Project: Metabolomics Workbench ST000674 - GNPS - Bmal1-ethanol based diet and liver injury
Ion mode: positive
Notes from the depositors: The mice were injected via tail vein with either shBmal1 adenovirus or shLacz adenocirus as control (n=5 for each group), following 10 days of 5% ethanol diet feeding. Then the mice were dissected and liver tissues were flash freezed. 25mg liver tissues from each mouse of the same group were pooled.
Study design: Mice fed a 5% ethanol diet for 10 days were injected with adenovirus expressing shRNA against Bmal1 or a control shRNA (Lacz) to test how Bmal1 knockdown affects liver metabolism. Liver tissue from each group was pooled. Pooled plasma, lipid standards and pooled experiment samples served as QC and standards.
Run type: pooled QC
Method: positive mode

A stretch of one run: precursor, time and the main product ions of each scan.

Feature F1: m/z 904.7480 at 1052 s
904.7436 100
605.5460 68
604.5391 31
603.5326 27
631.5656 9
577.5214 8
887.7988 3
602.5262 2
607.5593 2
627.5317 2

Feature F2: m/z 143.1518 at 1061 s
143.1545 100
101.1085 32
59.0635 20
84.0823 13
102.0926 7
83.0481 4
60.0477 3
125.1054 1
55.0583 1

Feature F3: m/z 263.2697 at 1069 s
132.1384 100
263.2698 28
143.0558 17
86.0976 14
203.1123 12
101.0092 9
82.9991 7
203.0763 7
143.0184 5
104.9927 4
146.1535 3

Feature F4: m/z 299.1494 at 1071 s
299.1502 100
187.0021 69
130.9398 59
282.1276 17
243.0692 14
96.9521 12
243.0593 10
240.1313 10
226.1173 9
239.1331 7
225.1112 7
153.0161 6
164.9163 5
254.1131 5
222.1028 5
232.1090 5
198.1086 4
239.0374 4
237.1035 4
136.9252 4
214.1093 4
212.1087 4
239.1120 3
237.0851 3
213.1243 3
211.0893 3
100.1118 3
172.0860 3
284.1252 2
282.1729 2
112.9270 2
102.1278 2
223.0946 2

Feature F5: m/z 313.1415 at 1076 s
149.0236 100
91.0556 69
205.0861 26
239.0726 5
121.0287 3
164.9212 2

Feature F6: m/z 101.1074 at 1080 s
101.1092 100
59.0636 56
84.0913 8
60.0485 5
56.0617 3
55.0565 3
82.9984 2
59.0842 1

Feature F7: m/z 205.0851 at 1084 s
145.0526 100
84.9960 84
103.0056 63
169.9691 53
127.9573 51
205.0861 48
170.9689 48
187.9926 42
145.0136 29
128.9574 29
186.9954 25
188.0940 21
118.0851 9
85.9477 5

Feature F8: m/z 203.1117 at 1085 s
82.9981 100
143.0564 87
203.1152 67
101.0128 56
143.0179 43
143.0762 22
128.9544 18
59.0636 8
186.1142 7
141.0700 3

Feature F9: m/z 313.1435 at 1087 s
149.0226 100
91.0561 87
313.1417 41
205.0850 38
296.1536 9
65.0408 6
121.0296 3
59.0626 3

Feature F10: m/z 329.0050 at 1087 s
98.9848 100
329.0009 97
252.9971 56
174.9921 46
176.9831 41
250.9989 21
80.9741 6
292.8269 5
88.1103 4

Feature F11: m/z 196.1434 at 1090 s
154.9772 100
196.1451 88
113.9503 75
112.0527 69
84.0843 35
154.0990 30
179.0993 27
151.0951 18
151.9316 12
73.0343 7
161.0904 7
113.9884 3
69.9590 2

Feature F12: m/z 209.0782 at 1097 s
209.0783 100
149.0221 31
167.1237 8
126.0983 7
167.0489 4
167.1127 4
125.0702 3
191.1494 3
167.0753 3
59.0616 2
166.0662 1
124.0911 1
120.0910 1

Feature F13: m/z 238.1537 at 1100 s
238.1503 100
196.1097 43
196.1477 28
154.0984 26
179.0808 19
84.0823 16
221.1407 13
196.9802 12
56.9687 12
159.9952 11
122.0594 11
98.9782 11
154.0686 11
175.1141 9
99.9771 9
221.1561 9
155.0434 8
220.0831 8
155.1164 7
196.9237 7
196.9137 7
160.0393 6
159.0326 6
158.0587 6
136.0498 6
196.0700 5
59.0517 4
136.9200 3
112.0518 3
158.0108 2
137.0740 2

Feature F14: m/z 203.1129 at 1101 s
143.0554 100
82.9995 87
101.0096 71
203.1143 20
143.0189 16
161.9686 13
84.0001 6
186.1152 2

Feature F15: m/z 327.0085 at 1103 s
98.9850 100
327.0078 67
174.9905 46
251.0002 44
215.0240 21
251.0404 10
153.0703 6
152.0639 5
310.1789 5
77.0400 4
146.9259 4
80.9771 4
168.0527 3
152.0551 3
308.8207 3
233.0418 2
220.8929 2

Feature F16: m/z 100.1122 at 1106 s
100.1146 100
55.0586 96
83.0879 78
53.0440 8
55.0797 2

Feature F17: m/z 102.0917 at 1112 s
60.0476 100
102.0931 63
60.0833 18
58.0680 8
74.0996 7
72.0818 3

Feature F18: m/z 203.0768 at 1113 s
143.0550 100
82.9987 80
101.0086 59
143.0200 38
102.0878 3

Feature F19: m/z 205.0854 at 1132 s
103.0060 100
84.9971 98
145.0510 92
127.9603 66
187.0262 55
128.9580 55
118.9420 53
186.9977 52
187.9895 44
145.0217 36
170.9703 34
169.9667 34
159.1001 30
58.0679 28
145.0112 24
144.9887 19
118.0850 17
145.0631 17
188.1194 17
187.1121 17
170.9820 16
86.9518 15
124.0817 13
102.9669 12
85.9472 11
83.9999 11
170.0909 10
95.0869 8
98.9735 6
170.1139 5
127.0805 5
81.0735 4

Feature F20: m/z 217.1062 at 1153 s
98.9763 100
217.1044 66
157.0184 50
158.0130 37
54.9897 4
175.9862 3
71.9536 3
173.0827 2

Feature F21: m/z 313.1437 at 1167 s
149.0234 100
91.0565 60
313.1482 47
205.0863 21
181.0824 3
253.1259 3
132.8865 2

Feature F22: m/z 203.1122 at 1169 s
143.0564 100
82.9994 76
101.0096 67
203.1089 38
128.9570 17
143.0146 16
161.0985 11
186.1150 9
151.0755 8
125.0239 8
162.0039 5
102.0874 5
123.0845 5
111.0101 4
161.9702 4
141.0717 4
141.0851 4
61.9321 3
101.9467 3
144.1096 3
110.9997 2

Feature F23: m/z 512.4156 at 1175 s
512.4151 100
327.2033 31
133.0875 10
89.0623 9
495.3876 9
177.1122 5
283.1813 4
347.8480 1
326.2008 1
239.1516 1
221.1433 1
